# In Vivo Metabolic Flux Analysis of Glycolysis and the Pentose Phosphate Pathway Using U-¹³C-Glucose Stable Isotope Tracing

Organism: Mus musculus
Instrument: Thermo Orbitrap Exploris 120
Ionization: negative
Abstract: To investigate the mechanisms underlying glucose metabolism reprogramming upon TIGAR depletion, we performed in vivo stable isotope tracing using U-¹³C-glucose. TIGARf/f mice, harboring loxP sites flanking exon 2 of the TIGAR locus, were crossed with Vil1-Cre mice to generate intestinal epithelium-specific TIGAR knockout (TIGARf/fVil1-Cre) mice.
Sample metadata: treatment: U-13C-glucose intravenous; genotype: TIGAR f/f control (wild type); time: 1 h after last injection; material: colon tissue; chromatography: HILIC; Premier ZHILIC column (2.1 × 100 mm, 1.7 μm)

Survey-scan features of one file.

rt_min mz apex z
4.48 142.9986 2.7e5 -
4.48 462.0923 1.6e5 -
4.48 220.0075 2.3e5 -
4.48 136.8917 1.6e5 -
4.49 186.0384 4.4e5 1
4.49 134.8947 4.1e5 -
4.49 172.9579 2.4e5 -
4.50 116.9286 1.6e6 -
4.50 194.9059 1.1e6 -
4.50 146.9660 4.3e5 -
4.50 195.9059 1.7e5 1
4.50 272.8832 1.7e5 -
4.51 129.0194 9.5e5 -
4.51 99.0083 3.0e5 -
4.51 215.0328 7.3e5 -
4.51 161.0455 6.0e5 -
4.51 112.0517 5.9e5 -
4.51 96.9696 2.1e5 -
4.52 103.0037 6.0e5 -
4.53 191.0197 1.2e6 -
4.53 101.0244 9.8e5 -
4.53 278.9814 5.6e5 -
4.53 186.0383 2.9e5 -
4.53 404.1045 4.9e5 1
4.53 177.0405 9.7e5 -
4.53 377.0855 6.6e5 -
4.53 163.0248 5.2e5 1
4.53 158.9391 3.9e5 -
4.53 379.0827 2.6e5 -
4.54 154.0622 1.2e6 -
4.54 195.0510 1.0e6 1
4.54 85.0043 4.3e5 -
4.54 298.1297 2.8e5 -
4.54 90.0187 8.1e5 -
4.54 218.0332 3.3e5 -
4.54 284.0987 3.2e5 -
4.54 166.9752 2.2e5 -
4.54 241.0942 1.8e5 -
4.54 298.9316 1.8e5 -
4.55 88.0121 1.4e6 -
4.55 113.0357 1.3e6 -
4.55 170.0459 1.2e6 -
4.55 119.0350 1.1e6 -
4.55 78.9590 4.4e5 -
4.55 113.0244 4.4e5 -
4.55 232.0939 4.2e5 -
4.55 298.0238 3.0e5 -
4.55 120.0383 3.0e5 -
4.55 199.0013 2.6e5 -
4.55 292.0949 2.5e5 -
4.55 221.0860 2.5e5 -
4.55 296.1082 2.0e5 -
4.55 166.9837 1.9e5 -
4.55 253.0565 1.7e5 -
4.55 238.1561 1.3e6 1
4.55 97.0295 7.5e5 -
4.55 114.0197 6.9e5 -
4.55 96.9696 6.9e5 -
4.55 146.0652 6.7e5 -
4.55 217.1193 6.7e5 -
4.55 172.0526 5.3e5 -
4.55 127.0513 5.0e5 -
4.55 244.1303 4.9e5 -
4.55 237.0915 4.7e5 -
4.55 128.0354 4.1e5 -
4.55 230.5297 4.0e5 -
4.55 171.0492 3.9e5 -
4.55 221.0123 3.0e5 -
4.55 160.0615 2.8e5 -
4.55 223.0927 2.6e5 -
4.55 283.0291 2.6e5 -
4.55 98.0611 2.5e5 -
4.55 234.9758 2.5e5 -
4.55 173.0559 2.2e5 -
4.55 294.1015 2.2e5 -
4.55 166.0544 2.1e5 -
4.55 105.0193 1.7e5 -
4.56 367.1053 1.5e6 1
4.56 90.0188 1.4e6 -
4.56 124.0074 1.4e6 -
4.56 103.0037 1.3e6 -
4.56 290.0882 1.2e6 -
4.56 178.0721 9.9e5 -
4.56 317.1290 8.8e5 -
4.56 220.0827 8.1e5 -
4.56 89.0155 6.3e5 -
4.56 118.0510 5.6e5 -
4.56 169.0118 5.6e5 -
4.56 291.0914 4.8e5 -
4.56 148.0333 4.3e5 -
4.56 209.1546 4.2e5 -
4.56 72.0091 4.1e5 -
4.56 366.1089 3.8e5 -
4.56 253.1445 3.7e5 -
4.56 223.0200 3.4e5 -
4.56 225.0994 3.3e5 -
4.56 78.9189 3.2e5 -
4.56 148.0720 3.1e5 -
4.56 486.9992 3.0e5 -
4.56 95.0251 2.9e5 -
